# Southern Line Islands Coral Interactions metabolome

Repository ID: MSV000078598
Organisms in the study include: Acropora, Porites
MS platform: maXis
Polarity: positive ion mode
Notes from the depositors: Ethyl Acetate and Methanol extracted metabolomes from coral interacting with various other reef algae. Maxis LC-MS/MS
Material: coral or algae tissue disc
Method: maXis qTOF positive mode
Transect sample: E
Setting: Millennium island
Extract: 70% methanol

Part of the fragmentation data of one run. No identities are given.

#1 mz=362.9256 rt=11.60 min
(361.269,100), (361.230,50),
(158.963,40), (226.951,34),
(209.080,18), (123.041,18),
(361.311,14), (360.220,14),
(90.976,13), (295.156,13),
(361.114,13), (361.171,13),
(235.172,11), (135.085,10),
(181.080,10), (207.136,10),
(360.147,10), (308.180,10),
(321.139,10), (164.869,9),
(142.936,9), (247.095,9),
(259.158,9), (345.213,9),
(347.218,9), (297.173,9),
(225.076,9), (301.025,9)

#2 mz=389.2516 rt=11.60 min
(389.250,100), (387.235,14),
(287.148,10), (344.276,7),
(341.199,7), (207.128,6),
(175.142,6), (233.077,6),
(145.023,6), (331.253,6),
(329.204,6), (251.125,6),
(289.097,6), (303.230,6),
(165.084,5), (174.000,5),
(217.098,5), (319.309,5),
(333.199,5), (123.090,5),
(140.139,5), (331.196,5),
(239.166,5), (253.138,5),
(317.200,5), (343.143,5),
(190.059,5), (64.032,5)

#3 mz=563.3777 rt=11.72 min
(226.951,100), (563.376,98),
(158.964,65), (561.372,38),
(561.329,28), (560.306,22),
(543.367,18), (282.311,18),
(367.194,16), (503.369,15),
(109.101,14), (202.992,14),
(151.147,14), (279.133,14),
(221.120,13), (331.186,13),
(237.112,13), (560.766,13),
(483.265,12), (504.410,12),
(193.084,12), (232.901,12),
(561.429,12), (268.314,12),
(324.196,12), (501.387,12),
(193.120,12), (319.170,12)

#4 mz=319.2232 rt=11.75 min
(261.147,100), (161.134,66),
(225.217,53), (263.166,49),
(319.222,48), (206.126,47),
(175.097,46), (165.086,43),
(261.242,41), (302.172,41),
(219.103,40), (317.197,38),
(249.110,36), (317.154,36),
(184.803,34), (203.097,32),
(245.068,32), (207.148,13)

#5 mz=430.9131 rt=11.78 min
(158.962,100), (429.265,64),
(429.335,28), (181.081,26),
(295.114,22), (311.293,17),
(169.082,17), (121.964,17),
(197.073,17), (361.285,16),
(373.238,16), (149.128,15),
(291.233,15), (305.214,15),
(363.254,15), (373.198,15),
(429.365,15), (365.084,15),
(428.251,15), (109.104,15),
(278.184,15), (331.212,15),
(371.235,15), (175.073,14),
(275.125,14), (284.158,14),
(355.166,14), (367.171,14)

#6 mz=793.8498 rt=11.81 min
(508.543,100), (522.597,97),
(509.547,59), (523.594,41),
(226.949,35), (339.180,30),
(211.097,25), (229.011,24),
(613.432,23), (130.157,22),
(136.110,22), (331.088,22),
(485.416,22), (354.888,22),
(131.162,21), (457.072,21),
(589.043,21), (151.037,20),
(286.310,20), (507.265,20),
(411.255,20), (403.278,20),
(421.219,19), (523.639,19),
(141.166,19), (209.112,19),
(358.191,19), (529.454,19)

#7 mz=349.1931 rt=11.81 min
(347.204,100), (349.192,61),
(259.161,39), (167.066,33),
(172.138,31), (237.102,29),
(247.122,29), (347.252,29),
(313.172,29), (193.078,27),
(249.157,26), (177.080,25),
(291.131,25), (333.202,25),
(207.130,25), (296.062,23),
(329.168,23), (347.351,23),
(123.039,22), (291.158,22),
(302.168,21), (305.214,21),
(235.126,21), (293.131,21),
(305.175,21), (133.064,20),
(253.106,20), (347.321,20)

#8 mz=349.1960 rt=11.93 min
(347.209,100), (233.119,63),
(191.064,61), (304.196,57),
(237.148,54), (195.094,53),
(126.971,52), (200.141,51),
(331.178,49), (333.188,49),
(347.256,49), (173.132,48),
(223.131,48), (251.156,48),
(205.116,46), (273.066,46),
(347.172,46), (235.096,44),
(305.155,44), (329.132,44),
(233.144,43), (291.153,43),
(293.129,42), (303.194,42),
(153.018,39), (220.117,39),
(263.130,38), (334.304,37)

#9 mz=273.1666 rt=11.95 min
(211.123,100), (123.126,98),
(130.078,94), (78.059,92),
(169.973,83), (181.888,79),
(271.165,62), (101.027,60),
(171.101,46)

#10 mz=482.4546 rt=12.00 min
(370.330,100), (480.547,81),
(282.309,70), (482.448,60),
(349.222,57), (296.325,52),
(371.332,52), (480.261,48),
(480.309,44), (479.376,43),
(436.497,43), (417.299,39),
(447.291,39), (242.302,37),
(211.093,36), (258.216,36),
(319.194,36), (118.046,35),
(164.080,35), (247.210,34),
(112.107,34), (213.013,34),
(280.078,34), (419.315,32),
(293.199,31), (119.088,30),
(387.190,30), (103.037,30)

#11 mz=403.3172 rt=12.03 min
(403.312,100), (403.318,57),
(347.253,54), (401.265,44),
(175.115,36), (401.307,35),
(343.193,31), (269.045,31),
(193.081,30), (201.088,30),
(339.209,30), (132.988,30),
(357.401,30), (173.221,29),
(313.194,29), (346.183,29),
(151.145,28), (345.280,28),
(145.094,28), (226.967,28),
(335.171,28), (237.111,27),
(278.190,27), (341.208,26),
(345.243,26), (189.094,26),
(247.169,26), (289.139,26)

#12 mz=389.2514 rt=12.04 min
(389.250,100), (237.103,8),
(231.145,6), (387.175,6),
(127.045,5), (138.092,5),
(387.234,5), (137.054,5),
(235.132,5), (280.816,5),
(291.162,5), (123.081,4),
(123.116,4), (184.979,4),
(327.188,4), (188.988,4),
(277.137,4), (123.043,4),
(168.120,4), (290.822,4),
(305.165,4), (217.092,4),
(255.121,4), (325.096,4),
(329.178,4), (359.224,4),
(343.228,4), (121.966,4)

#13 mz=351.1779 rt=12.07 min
(349.190,100), (215.044,80),
(261.186,61), (140.160,60),
(193.089,60), (95.083,56),
(191.103,55), (236.097,55),
(303.259,54), (139.067,52),
(298.155,52), (123.041,51),
(213.006,49), (181.075,48),
(192.987,48), (293.138,48),
(215.819,45), (241.053,45),
(333.148,45), (121.064,43),
(333.202,43), (139.031,39),
(182.086,38), (187.137,37),
(158.963,36), (332.189,36),
(186.134,33), (221.143,33)

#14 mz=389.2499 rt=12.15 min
(389.251,100), (387.210,12),
(387.240,12), (303.225,7),
(373.238,7), (329.170,6),
(259.161,6), (301.166,6),
(153.089,6), (184.981,5),
(276.715,5), (133.105,5),
(235.121,5), (188.985,5),
(324.146,5), (162.960,5),
(177.080,5), (387.221,5),
(123.087,5), (190.095,5),
(219.117,5), (220.138,5),
(273.111,5), (373.194,5),
(148.109,5), (327.174,5),
(263.163,5), (291.185,4)

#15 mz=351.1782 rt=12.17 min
(349.190,100), (123.079,34),
(220.197,33), (217.004,33),
(291.141,33), (349.290,32),
(182.113,31), (292.154,30),
(223.101,29), (164.113,29),
(265.161,28), (332.179,28),
(261.183,27), (161.141,25),
(281.102,25), (281.179,25),
(293.169,25), (111.079,25),
(193.087,25), (263.149,24),
(234.071,23), (240.121,23),
(188.070,23), (132.827,22),
(165.089,19), (217.814,19),
(291.229,17), (291.912,17)

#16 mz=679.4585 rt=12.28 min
(679.469,100), (551.325,82),
(226.951,79), (607.386,74),
(237.112,64), (677.442,60),
(663.462,53), (677.656,50),
(677.397,49), (316.815,48),
(406.965,43), (623.382,43),
(608.400,42), (257.096,40),
(297.205,40), (270.974,39),
(552.327,38), (293.129,38),
(309.174,38), (665.473,38),
(395.025,37), (566.153,36),
(579.356,36), (468.329,35),
(501.483,35), (158.109,35),
(172.108,35), (315.196,35)

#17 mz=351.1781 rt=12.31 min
(349.176,100), (349.230,63),
(113.931,56), (246.154,45),
(106.077,44), (165.163,43),
(149.097,42), (287.165,42),
(123.116,41), (181.078,41),
(188.024,40), (275.139,40),
(176.096,37), (290.175,37),
(158.961,34), (294.186,34),
(145.047,33), (223.087,33),
(209.083,32), (198.117,32),
(291.157,32), (139.069,30),
(278.181,30), (307.158,30),
(179.072,29), (277.156,28),
(191.032,25), (191.062,25)

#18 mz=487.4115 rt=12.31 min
(487.407,100), (485.396,100),
(226.954,43), (485.428,34),
(427.322,32), (431.272,31),
(399.313,31), (429.220,29),
(454.299,28), (279.162,25),
(485.240,25), (151.082,24),
(135.076,22), (161.184,22),
(161.926,22), (349.247,22),
(451.241,21), (485.309,21),
(62.082,20), (193.076,20),
(298.221,20), (123.038,20),
(137.054,20), (149.094,19),
(235.133,19), (267.266,19),
(305.102,19), (329.165,19)

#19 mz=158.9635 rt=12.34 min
(142.071,100), (146.079,44),
(157.089,32), (91.910,5)

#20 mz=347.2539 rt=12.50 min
(193.086,100), (277.122,57),
(345.196,57), (288.164,55),
(161.111,48), (289.144,48),
(139.074,47), (291.155,47),
(293.141,47), (281.166,46),
(233.192,45), (239.837,45),
(329.124,45), (279.120,43),
(191.070,42), (207.099,42),
(261.187,39), (273.161,39),
(345.232,38), (345.129,35),
(331.182,33), (147.036,31),
(226.116,31), (231.100,31),
(261.142,30), (291.233,30),
(300.241,30), (281.122,28)

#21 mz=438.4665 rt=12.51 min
(438.465,100), (186.182,54),
(371.156,19), (231.109,17),
(193.045,14), (228.235,14),
(201.052,14), (245.047,14),
(436.322,14), (160.962,14),
(205.118,14), (55.057,14),
(203.023,14), (240.220,13),
(395.143,13), (165.058,13),
(229.083,13), (233.040,13),
(279.124,13), (293.138,13),
(369.184,13), (387.419,13),
(179.069,12), (254.765,12),
(278.184,12), (209.129,12),
(232.097,12), (253.075,12)

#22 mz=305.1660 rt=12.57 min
(261.161,100), (303.121,100),
(238.148,92), (121.102,79),
(160.117,79), (91.052,74),
(133.018,74), (242.154,67),
(249.182,66), (239.116,64),
(303.176,64), (221.102,62),
(246.182,62), (212.231,46),
(132.986,36)

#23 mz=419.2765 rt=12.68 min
(419.272,100), (417.256,20),
(417.292,19), (401.295,13),
(155.071,11), (277.153,11),
(233.123,11), (233.162,11),
(249.196,10), (351.198,9),
(178.992,9), (141.090,9),
(401.263,9), (249.107,8),
(209.081,8), (116.057,8),
(265.126,8), (331.222,8),
(208.203,8), (222.086,8),
(249.079,8), (305.134,8),
(219.091,8), (150.102,8),
(158.969,8), (169.043,8),
(196.984,8), (363.193,8)

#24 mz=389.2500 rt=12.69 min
(389.252,100), (387.244,11),
(340.689,5), (331.190,5),
(217.102,5), (279.148,5),
(263.159,4), (287.172,4),
(321.099,4), (137.828,4),
(197.151,4), (263.127,4),
(237.146,4), (343.195,4),
(225.053,4), (237.119,4),
(250.151,4), (301.225,4),
(179.070,4), (205.131,4),
(323.216,4), (248.106,4),
(253.078,4), (265.110,4),
(386.155,4), (123.043,4),
(289.165,4), (213.972,4)

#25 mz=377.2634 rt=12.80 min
(375.246,100), (193.082,42),
(319.187,37), (173.011,32),
(289.249,32), (153.052,28),
(321.207,28), (277.179,27),
(175.028,26), (205.090,26),
(359.251,25), (177.128,25),
(179.109,25), (249.145,25),
(317.189,25), (155.103,24),
(212.011,24), (237.145,24),
(357.126,24), (138.094,24),
(245.074,24), (214.904,23),
(250.116,23), (359.172,23),
(249.182,22), (263.081,21),
(274.152,21), (223.083,21)

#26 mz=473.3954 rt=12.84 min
(473.398,100), (135.001,57),
(172.114,46), (158.961,41),
(335.186,37), (470.331,36),
(471.342,33), (192.073,32),
(239.141,31), (361.172,30),
(387.333,29), (443.261,29),
(407.234,27), (433.224,27),
(207.048,27), (413.266,27),
(307.158,26), (404.215,26),
(255.121,25), (123.083,25),
(183.114,25), (302.152,25),
(413.331,25), (251.129,24),
(321.209,24), (427.300,24),
(471.261,24), (173.083,24)

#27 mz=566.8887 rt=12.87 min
(226.951,100), (520.580,71),
(282.312,50), (565.386,25),
(158.962,21), (521.583,20),
(564.376,17), (548.566,12),
(565.332,12), (549.576,11),
(283.320,10), (522.599,9),
(375.257,9), (522.549,9),
(563.377,8), (500.345,8),
(237.147,7), (460.260,7),
(161.020,6), (297.296,6),
(227.963,6), (338.370,6),
(181.117,6), (237.114,6),
(310.311,6), (563.465,6),
(181.163,6), (268.314,6)

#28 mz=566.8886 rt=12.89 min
(226.949,100), (158.962,44),
(282.313,34), (521.582,33),
(520.579,23), (548.570,21),
(564.377,20), (283.317,18),
(563.376,18), (565.364,12),
(123.039,8), (565.301,8),
(510.558,8), (269.309,7),
(249.104,6), (131.071,6),
(90.978,6), (331.167,6),
(293.111,6), (360.270,6),
(312.320,6), (223.092,5),
(268.132,5), (313.203,5),
(324.150,5), (201.153,5),
(227.953,5), (254.275,5)

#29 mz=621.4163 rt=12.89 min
(621.417,100), (520.574,46),
(282.314,36), (619.375,32),
(256.263,27), (216.923,24),
(618.454,24), (226.953,23),
(619.282,21), (491.362,18),
(134.087,17), (454.820,17),
(207.108,16), (618.539,16),
(619.894,16), (295.083,16),
(413.344,15), (438.496,15),
(137.126,15), (138.057,15),
(345.122,15), (179.181,15),
(301.159,15), (465.205,15),
(484.390,15), (505.326,15),
(510.569,15), (618.670,15)

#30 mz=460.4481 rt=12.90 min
(179.100,100), (389.268,70),
(158.966,69), (191.023,69),
(391.204,69), (149.089,67),
(247.216,66), (375.311,64),
(457.257,64), (400.262,63),
(405.235,63), (100.859,61),
(122.032,61), (164.080,61),
(292.219,61), (347.188,61),
(249.179,59), (257.076,59),
(305.127,59), (361.177,59),
(367.331,59), (403.237,59),
(333.199,58), (403.271,58),
(441.322,57), (401.262,55),
(401.306,55), (237.114,54)

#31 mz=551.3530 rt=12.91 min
(551.348,100), (254.282,65),
(549.356,44), (282.308,39),
(549.295,29), (549.311,29),
(399.299,25), (283.320,23),
(509.312,22), (493.301,21),
(158.878,21), (548.840,21),
(531.178,20), (158.965,19),
(363.185,19), (144.080,19),
(435.281,19), (164.126,18),
(209.069,18), (278.181,18),
(484.251,18), (133.100,18),
(215.144,18), (296.333,18),
(377.235,18), (181.082,17),
(206.167,17), (246.154,17)

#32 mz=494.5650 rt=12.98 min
(494.564,100), (226.948,18),
(226.252,14), (158.964,14),
(492.325,11), (492.513,10),
(408.800,8), (270.308,8),
(139.031,7), (433.268,7),
(254.285,7), (191.089,6),
(277.159,6), (294.209,6),
(491.289,6), (202.799,6),
(308.235,6), (350.380,6),
(393.243,6), (448.348,6),
(191.029,6), (209.080,6),
(249.103,6), (256.167,6),
(285.017,6), (329.178,6),
(275.154,6), (318.793,6)

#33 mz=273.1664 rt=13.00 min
(273.165,100), (105.067,40),
(135.050,38), (198.139,38),
(82.998,36), (220.171,35),
(125.061,31), (260.124,29),
(170.103,23), (215.144,22),
(215.121,15)

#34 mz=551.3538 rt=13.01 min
(551.355,100), (549.345,51),
(549.853,49), (483.288,30),
(481.249,30), (549.617,29),
(310.915,27), (466.521,27),
(548.362,25), (215.130,22),
(431.135,22), (485.097,22),
(519.496,22), (548.351,22),
(254.292,21), (549.475,21),
(181.089,21), (282.319,21),
(149.056,21), (333.283,20),
(291.172,19), (419.301,19),
(158.069,19), (548.240,19),
(548.616,19), (189.016,19),
(273.185,18), (363.132,18)

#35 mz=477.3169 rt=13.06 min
(475.331,100), (475.370,100),
(475.415,83), (475.292,80),
(389.326,76), (475.259,72),
(417.304,68), (419.238,67),
(431.317,62), (457.336,58),
(148.052,55), (474.406,54),
(202.854,53), (475.193,53),
(329.245,51), (415.362,51),
(135.002,50), (287.149,50),
(123.078,49), (415.254,49),
(293.134,48), (349.173,48),
(261.149,47), (333.022,47),
(231.095,46), (277.148,46),
(284.299,46), (247.102,45)

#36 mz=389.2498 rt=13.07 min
(389.250,100), (387.240,20),
(153.094,6), (131.008,6),
(387.286,6), (289.141,6),
(291.186,6), (195.100,5),
(372.227,5), (122.096,5),
(163.078,5), (319.111,5),
(327.154,5), (173.099,5),
(296.351,5), (178.987,5),
(387.134,5), (250.142,5),
(291.115,5), (315.191,5),
(378.172,5), (73.039,5),
(121.969,5), (184.977,5),
(241.846,5), (317.151,5),
(332.325,5), (164.076,4)

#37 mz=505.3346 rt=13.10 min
(505.334,100), (503.295,24),
(503.411,18), (503.330,17),
(503.373,15), (193.085,14),
(282.305,12), (122.032,11),
(311.083,10), (369.126,10),
(319.156,9), (437.305,9),
(470.289,9), (103.984,9),
(292.157,9), (364.160,9),
(189.012,9), (389.340,9),
(263.091,9), (103.019,8),
(205.150,8), (486.408,8),
(503.312,8), (275.118,8),
(459.245,8), (123.039,8),
(173.130,8), (250.182,8)

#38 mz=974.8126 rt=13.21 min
(430.913,100), (362.924,57),
(566.891,46), (522.603,35),
(498.899,33), (158.962,32),
(702.841,28), (61.954,24),
(495.935,23), (634.871,22),
(467.023,21), (294.933,20),
(633.880,20), (499.896,20),
(972.930,20), (239.021,19),
(242.924,19), (722.788,19),
(432.926,18), (636.242,18),
(311.213,18), (498.935,17),
(506.836,17), (635.856,17),
(122.918,17), (413.191,16),
(565.328,16), (634.908,16)

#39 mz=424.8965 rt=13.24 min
(220.937,100), (232.929,68),
(288.926,55), (362.881,53),
(344.872,52), (423.234,47),
(288.921,45), (250.938,44),
(303.873,39), (309.152,38),
(263.017,38), (354.890,38),
(181.056,34), (329.016,34),
(421.772,34), (284.977,33),
(313.203,33), (383.172,33),
(230.885,32), (380.893,32),
(357.311,32), (397.223,32),
(423.306,32), (381.235,30),
(214.920,30), (239.067,30),
(311.143,30), (373.244,30)

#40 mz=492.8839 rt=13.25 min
(491.331,100), (350.896,89),
(220.934,80), (318.794,72),
(151.140,60), (202.981,59),
(249.145,59), (389.105,54),
(194.925,53), (265.155,53),
(277.802,53), (179.109,51),
(215.921,51), (397.124,51),
(421.723,51), (192.943,47),
(420.183,47), (429.326,46),
(251.068,45), (254.959,45),
(335.237,45), (458.406,45),
(158.961,44), (307.203,44),
(433.932,44), (317.172,43),
(332.295,43), (365.297,43)

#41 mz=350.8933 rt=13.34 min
(349.189,100), (278.875,67),
(238.884,65), (268.869,63),
(288.941,62), (301.871,60),
(129.964,58), (266.151,58),
(139.069,55), (349.137,55),
(270.870,54), (218.911,53),
(231.166,53), (127.957,51),
(199.944,51), (164.106,49),
(164.923,49), (291.121,49),
(291.243,49), (313.958,49),
(316.336,49), (128.052,48),
(190.908,48), (249.852,48),
(214.915,47), (216.955,47),
(247.035,47), (247.079,47)

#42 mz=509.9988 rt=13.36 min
(507.319,100), (425.064,95),
(396.326,92), (219.135,81),
(427.818,81), (470.285,81),
(312.169,79), (125.061,73),
(488.820,73), (367.278,71),
(282.312,68), (162.993,65),
(259.139,65), (420.913,65),
(337.233,63), (410.848,63),
(325.125,62), (351.156,62),
(486.763,62), (232.096,60),
(246.060,60), (305.162,60),
(508.353,60), (281.126,59),
(469.107,57), (232.925,56),
(304.884,56), (375.991,56)

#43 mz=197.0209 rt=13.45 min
(138.959,100), (122.948,64),
(156.963,57), (174.974,51),
(194.905,49), (112.956,48),
(161.994,44), (99.090,43),
(160.924,42), (176.984,42),
(120.953,41), (158.968,41),
(106.077,40), (139.948,40),
(96.932,39), (107.074,39),
(116.974,39), (177.016,39),
(151.919,33), (142.016,32),
(128.952,28), (140.955,26)

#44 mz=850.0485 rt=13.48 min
(807.984,100), (808.029,51),
(621.812,35), (810.884,32),
(693.302,29), (850.043,29),
(545.344,27), (761.558,27),
(727.907,25), (692.616,24),
(744.746,24), (763.750,24),
(809.009,22), (800.248,21),
(777.652,20), (846.397,20),
(349.257,17), (739.601,17),
(698.658,15), (830.658,9),
(194.134,5), (801.126,5),
(196.224,4)

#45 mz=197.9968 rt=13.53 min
(120.952,100), (140.957,86),
(174.981,69), (106.990,59),
(138.957,59), (156.972,54),
(158.966,47), (145.945,42),
(139.958,42), (108.062,41),
(91.052,40), (176.971,38),
(168.924,34), (175.983,33),
(119.086,32), (122.951,31),
(132.062,31), (168.962,31),
(150.962,30), (141.962,26),
(117.071,26), (117.936,26),
(152.998,24), (135.940,22),
(161.187,22), (183.949,18),
(182.928,11), (154.929,10)

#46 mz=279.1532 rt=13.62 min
(201.922,100), (183.908,66),
(164.897,52), (185.931,51),
(218.058,44), (199.926,41),
(166.894,40), (179.099,39),
(224.131,39), (210.946,39),
(128.952,38), (195.912,34),
(167.915,32), (160.985,31),
(165.900,31), (169.908,31),
(171.943,31), (197.929,31),
(231.936,31), (162.938,30),
(156.965,30), (190.933,30),
(223.910,30), (180.960,29),
(177.910,28), (115.958,27),
(230.928,26), (246.904,26)

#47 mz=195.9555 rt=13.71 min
(156.963,100), (138.955,90),
(120.952,89), (174.977,57),
(116.033,41), (154.902,38),
(136.921,36), (134.985,33),
(173.046,31), (152.971,30),
(154.932,22), (168.916,21),
(140.035,15), (118.932,14),
(134.944,10)

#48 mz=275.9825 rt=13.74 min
(216.941,100), (234.947,81),
(198.928,68), (204.937,62),
(193.895,55), (134.941,54),
(116.959,53), (236.949,51),
(211.933,49), (252.960,48),
(183.918,47), (140.974,45),
(195.915,43), (180.920,42),
(257.757,42), (232.069,41),
(237.936,40), (174.965,39),
(230.861,39), (182.930,38),
(245.907,37), (178.910,36),
(212.977,36), (203.941,35),
(234.163,35), (196.079,34),
(196.944,33), (217.938,32)

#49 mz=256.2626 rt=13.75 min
(183.910,100), (123.961,71),
(200.950,63), (140.144,61),
(183.049,58), (167.916,57),
(162.907,54), (144.948,53),
(198.933,53), (202.916,53),
(218.920,53), (216.932,52),
(184.968,51), (237.948,51),
(208.939,50), (101.957,49),
(105.944,49), (119.049,49),
(198.913,49), (210.889,49),
(210.949,49), (203.941,47),
(99.078,46), (165.909,46),
(235.829,46), (169.970,44),
(228.854,43), (234.951,42)

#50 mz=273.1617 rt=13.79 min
(216.939,100), (234.946,68),
(198.925,55), (180.928,42),
(171.033,41), (155.070,38),
(177.067,38), (145.011,36),
(95.083,34), (161.038,34),
(206.921,34), (244.945,32),
(177.920,31), (116.933,30),
(252.960,30), (270.945,28),
(182.847,27), (188.939,27),
(260.891,27), (225.037,25),
(128.950,22), (203.960,16),
(200.956,14), (117.026,6)

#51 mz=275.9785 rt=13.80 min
(234.949,100), (235.961,59),
(148.953,50), (217.938,46),
(231.951,46), (198.932,44),
(201.921,43), (167.922,42),
(209.043,42), (212.919,42),
(222.994,41), (127.116,40),
(168.926,40), (170.963,40),
(183.915,40), (195.912,40),
(113.965,39), (134.944,39),
(203.850,38), (214.931,38),
(236.956,37), (174.981,36),
(199.924,35), (200.928,35),
(215.158,35), (193.906,34),
(216.908,34), (256.894,34)

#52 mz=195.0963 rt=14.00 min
(192.111,100), (120.951,63),
(147.932,53), (156.974,45),
(87.016,42), (152.952,41),
(174.972,41), (135.942,40),
(112.987,36), (181.984,32),
(81.019,28), (138.947,27),
(131.003,26), (170.911,26),
(192.918,26), (138.982,15),
(136.913,4)
